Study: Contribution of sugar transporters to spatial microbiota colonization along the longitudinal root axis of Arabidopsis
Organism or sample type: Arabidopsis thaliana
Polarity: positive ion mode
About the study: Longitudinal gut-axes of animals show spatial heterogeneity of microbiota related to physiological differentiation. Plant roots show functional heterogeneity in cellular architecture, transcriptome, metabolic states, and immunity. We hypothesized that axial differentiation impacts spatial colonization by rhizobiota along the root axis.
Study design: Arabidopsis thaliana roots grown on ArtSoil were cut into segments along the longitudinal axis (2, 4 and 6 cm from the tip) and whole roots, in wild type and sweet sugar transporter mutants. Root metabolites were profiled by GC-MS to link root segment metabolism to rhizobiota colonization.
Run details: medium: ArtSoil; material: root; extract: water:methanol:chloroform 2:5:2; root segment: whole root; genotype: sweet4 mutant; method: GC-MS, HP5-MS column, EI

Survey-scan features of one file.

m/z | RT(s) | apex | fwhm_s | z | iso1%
361.2 | 1240 | 1.8e4 | 2 | 1 | 35
217.1 | 1240 | 1.7e4 | 3 | - | -
73.1 | 1244 | 1.1e5 | 2 | 1 | 9
355.1 | 1244 | 1.3e5 | 2 | 1 | 37
221.1 | 1244 | 1.3e5 | 2 | 1 | 24
281.0 | 1244 | 1.1e5 | 2 | 1 | 29
429.1 | 1244 | 1.0e5 | 2 | 1 | 41
295.1 | 1244 | 4.2e4 | 2 | 1 | 33
503.2 | 1244 | 3.9e4 | 2 | 1 | 50
341.0 | 1244 | 3.2e4 | 2 | 1 | 34
369.1 | 1244 | 2.2e4 | 2 | 1 | 35
267.0 | 1244 | 1.8e4 | 2 | 1 | 30
505.2 | 1244 | 1.4e4 | 2 | 1 | 34
267.2 | 1267 | 2.1e4 | 2 | 1 | 26
267.2 | 1271 | 2.4e4 | 3 | - | -
201.1 | 1271 | 1.4e4 | 3 | 1 | 21
204.1 | 1284 | 5.4e4 | 2 | 1 | 24
239.1 | 1284 | 2.6e4 | 2 | 1 | 15
217.1 | 1284 | 2.4e4 | 2 | - | -
221.1 | 1288 | 1.3e5 | 2 | 1 | 22
355.1 | 1288 | 1.2e5 | 2 | 1 | 36
281.0 | 1288 | 9.8e4 | 2 | 1 | 29
73.1 | 1288 | 9.6e4 | 2 | 1 | 10
429.1 | 1288 | 7.9e4 | 2 | 1 | 42
295.1 | 1288 | 4.1e4 | 2 | 1 | 30
503.2 | 1288 | 3.2e4 | 2 | 1 | 46
341.0 | 1288 | 3.0e4 | 2 | 1 | 33
267.0 | 1288 | 1.7e4 | 2 | 1 | 28
369.1 | 1288 | 1.9e4 | 2 | 1 | 37
204.1 | 1296 | 5.9e4 | 2 | 1 | 24
217.1 | 1297 | 3.1e4 | 3 | - | -
191.0 | 1297 | 2.4e4 | 2 | 1 | 22
73.1 | 1317 | 9.4e4 | 2 | 1 | 10
361.2 | 1317 | 5.9e4 | 1 | 1 | 32
217.1 | 1317 | 5.8e4 | 2 | 1 | 24
129.0 | 1317 | 2.3e4 | 2 | 1 | 16
103.0 | 1317 | 2.1e4 | 2 | 1 | 14
271.1 | 1317 | 2.0e4 | 2 | 1 | 27
243.1 | 1317 | 1.9e4 | 2 | 1 | 24
324.2 | 1317 | 6.7e4 | 1 | 1 | 29
169.1 | 1317 | 2.1e4 | 2 | 1 | 18
204.1 | 1319 | 1.3e5 | 2 | 1 | 21
191.1 | 1320 | 3.0e4 | 2 | 1 | 22
221.1 | 1329 | 1.0e5 | 2 | 1 | 24
73.1 | 1329 | 8.5e4 | 3 | 1 | 11
267.0 | 1329 | 1.4e4 | 2 | 1 | 29
355.1 | 1329 | 9.9e4 | 2 | 1 | 36
281.1 | 1329 | 8.4e4 | 2 | 1 | 29
429.1 | 1329 | 6.7e4 | 2 | 1 | 44
295.1 | 1329 | 3.6e4 | 2 | 1 | 31
341.0 | 1329 | 2.4e4 | 2 | 1 | 34
503.2 | 1329 | 2.4e4 | 2 | 1 | 46
431.1 | 1329 | 2.0e4 | 2 | 1 | 33
369.1 | 1329 | 1.6e4 | 2 | - | -
361.2 | 1331 | 2.0e4 | 2 | 1 | 34
217.1 | 1365 | 1.9e4 | 3 | - | -
73.1 | 1372 | 5.8e4 | 3 | - | -
221.1 | 1372 | 6.7e4 | 2 | 1 | 24
355.1 | 1372 | 6.3e4 | 2 | 1 | 34
281.0 | 1372 | 5.9e4 | 3 | 1 | 29
295.1 | 1372 | 2.3e4 | 2 | 1 | 31
503.2 | 1372 | 1.5e4 | 2 | 1 | 50
429.1 | 1373 | 4.4e4 | 2 | 1 | 42
341.0 | 1373 | 1.7e4 | 3 | 1 | 36
297.1 | 1383 | 1.4e4 | 2 | 1 | 29
129.1 | 1399 | 1.7e4 | 3 | - | -
83.1 | 1411 | 2.0e4 | 2 | - | -
129.0 | 1411 | 1.4e4 | 2 | - | -
217.1 | 1420 | 2.3e4 | 3 | - | -
393.2 | 1420 | 1.9e4 | 2 | - | -
73.1 | 1421 | 5.0e4 | 4 | - | -
221.1 | 1422 | 5.1e4 | 3 | 1 | 22
281.0 | 1422 | 4.6e4 | 3 | 1 | 30
355.1 | 1422 | 4.1e4 | 3 | 1 | 36
295.1 | 1422 | 1.7e4 | 3 | 1 | 28
429.1 | 1422 | 2.8e4 | 2 | 1 | 44
129.1 | 1435 | 1.1e5 | 2 | 1 | 17
73.1 | 1435 | 4.8e4 | 3 | - | -
121.1 | 1435 | 4.0e4 | 2 | 1 | 17
95.1 | 1435 | 3.9e4 | 2 | - | -
119.1 | 1435 | 3.3e4 | 2 | - | -
133.1 | 1435 | 3.1e4 | 3 | - | -
81.1 | 1435 | 3.1e4 | 2 | 1 | 13
161.1 | 1435 | 2.7e4 | 2 | - | -
105.0 | 1435 | 2.6e4 | 2 | - | -
109.1 | 1435 | 2.6e4 | 2 | - | -
275.3 | 1435 | 2.1e4 | 2 | 1 | 24
71.1 | 1435 | 2.1e4 | 2 | 1 | 12
217.1 | 1435 | 2.1e4 | 3 | 1 | 25
69.1 | 1435 | 2.0e4 | 3 | - | -
93.1 | 1435 | 2.0e4 | 2 | - | -
120.1 | 1435 | 1.9e4 | 2 | - | -
85.1 | 1435 | 1.9e4 | 2 | - | -
213.1 | 1435 | 1.7e4 | 2 | - | -
91.0 | 1435 | 1.7e4 | 2 | - | -
173.1 | 1435 | 1.6e4 | 2 | - | -
97.1 | 1435 | 1.5e4 | 3 | 1 | 14
396.4 | 1435 | 1.0e5 | 2 | 1 | 33
357.4 | 1435 | 1.0e5 | 2 | 1 | 29
381.4 | 1435 | 4.2e4 | 2 | 1 | 32
486.5 | 1435 | 4.0e4 | 2 | 1 | 44
145.1 | 1435 | 3.6e4 | 2 | - | -
107.1 | 1435 | 3.5e4 | 2 | - | -
255.2 | 1435 | 3.1e4 | 2 | 1 | 26
159.1 | 1435 | 2.8e4 | 2 | - | -
356.3 | 1435 | 2.8e4 | 2 | - | -
135.1 | 1435 | 2.4e4 | 3 | - | -
149.1 | 1435 | 2.2e4 | 3 | 1 | 15
163.1 | 1435 | 2.2e4 | 2 | 1 | 18
160.1 | 1435 | 2.2e4 | 2 | - | -
143.1 | 1435 | 1.9e4 | 2 | - | -
123.1 | 1435 | 1.5e4 | 2 | 1 | 15
111.1 | 1435 | 1.4e4 | 2 | 1 | 15
221.1 | 1480 | 3.1e4 | 3 | 1 | 25
355.1 | 1480 | 2.4e4 | 3 | 1 | 38
361.2 | 1480 | 2.2e4 | 3 | 1 | 34
429.1 | 1480 | 1.6e4 | 3 | 1 | 42
217.1 | 1480 | 1.6e4 | 4 | - | -
221.1 | 1550 | 2.0e4 | 3 | 1 | 22
355.1 | 1550 | 1.7e4 | 4 | 1 | 35
